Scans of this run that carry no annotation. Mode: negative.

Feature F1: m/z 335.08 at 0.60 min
strong (>30%): 101.03 126.90 141.01 253.10 275.06
medium (5-30%): 113.02 179.06 183.01 334.73

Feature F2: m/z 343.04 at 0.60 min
strong (>30%): 126.90 201.03
medium (5-30%): 157.03 200.88 202.02 203.02 215.77 217.77

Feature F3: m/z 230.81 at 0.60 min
strong (>30%): 126.90 230.81

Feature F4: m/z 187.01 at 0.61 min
strong (>30%): 126.90 141.00 143.02

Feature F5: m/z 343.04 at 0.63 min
strong (>30%): 126.90 201.03
medium (5-30%): 157.03 202.03 217.77
weak (<5%): 203.02 342.67

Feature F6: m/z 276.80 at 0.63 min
strong (>30%): 126.90
medium (5-30%): 276.80

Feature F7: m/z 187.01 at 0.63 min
strong (>30%): 141.00 143.02 159.01

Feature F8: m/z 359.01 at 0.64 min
strong (>30%): 201.03 217.00
medium (5-30%): 126.91 174.99 218.01

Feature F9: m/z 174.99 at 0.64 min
strong (>30%): 114.97

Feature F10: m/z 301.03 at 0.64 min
strong (>30%): 126.91 159.01
medium (5-30%): 201.03 218.01

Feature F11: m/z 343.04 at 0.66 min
strong (>30%): 126.91 201.03
medium (5-30%): 142.91 157.04 202.03 217.77 242.97 342.67
weak (<5%): 342.66

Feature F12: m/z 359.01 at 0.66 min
strong (>30%): 201.03 217.00
medium (5-30%): 170.95 173.02 174.99

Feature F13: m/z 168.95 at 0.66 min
strong (>30%): 168.95

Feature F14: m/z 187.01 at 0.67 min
strong (>30%): 115.03 126.91 143.02

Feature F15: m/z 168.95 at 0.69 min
strong (>30%): 109.93 168.94

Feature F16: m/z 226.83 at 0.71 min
strong (>30%): 100.93 126.90 226.83

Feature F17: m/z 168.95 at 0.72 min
strong (>30%): 168.95

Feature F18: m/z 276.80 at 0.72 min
strong (>30%): 126.90 276.80

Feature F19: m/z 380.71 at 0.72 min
strong (>30%): 126.90
medium (5-30%): 380.71

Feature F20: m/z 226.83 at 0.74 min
strong (>30%): 226.83

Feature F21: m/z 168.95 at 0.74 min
strong (>30%): 109.94 168.95

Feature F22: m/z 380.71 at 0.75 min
strong (>30%): 126.91
medium (5-30%): 380.71

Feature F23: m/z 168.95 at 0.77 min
strong (>30%): 168.95

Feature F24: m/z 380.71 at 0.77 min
strong (>30%): 126.90
medium (5-30%): 380.71

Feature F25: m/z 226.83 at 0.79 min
strong (>30%): 226.83
medium (5-30%): 100.92

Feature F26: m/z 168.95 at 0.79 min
strong (>30%): 168.95
medium (5-30%): 109.93

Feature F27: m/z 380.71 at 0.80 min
strong (>30%): 126.90
medium (5-30%): 380.71

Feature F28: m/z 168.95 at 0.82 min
strong (>30%): 110.94 168.95

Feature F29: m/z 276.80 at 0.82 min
strong (>30%): 126.91
medium (5-30%): 276.80

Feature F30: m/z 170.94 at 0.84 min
strong (>30%): 170.94

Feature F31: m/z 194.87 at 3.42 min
strong (>30%): 176.89 176.89 194.91

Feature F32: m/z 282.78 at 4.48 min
strong (>30%): 116.89

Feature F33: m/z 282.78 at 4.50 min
strong (>30%): 114.90

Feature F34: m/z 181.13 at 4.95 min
strong (>30%): 100.97 180.84

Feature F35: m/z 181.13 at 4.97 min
strong (>30%): 180.84

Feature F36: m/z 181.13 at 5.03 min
strong (>30%): 143.47

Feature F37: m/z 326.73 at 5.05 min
strong (>30%): 158.85 160.84 206.01

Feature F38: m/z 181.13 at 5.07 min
strong (>30%): 180.84

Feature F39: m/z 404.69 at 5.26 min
strong (>30%): 126.90 158.84 194.80

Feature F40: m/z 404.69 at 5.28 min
strong (>30%): 238.75

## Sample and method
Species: Asparagopsis taxiformis
Instrument: Bruker timsTOF
Sampling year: 2021
Material: gametophyte thalli
Time: Fall
Extract: crude extract
Run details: month: 10
Data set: Seasonal Signatures in Asparagopsis taxiformis (Rhodophyta) Holobiont: Linking Epiphytic Microbial Communities, Metabolite Profiles, and Bioactivity
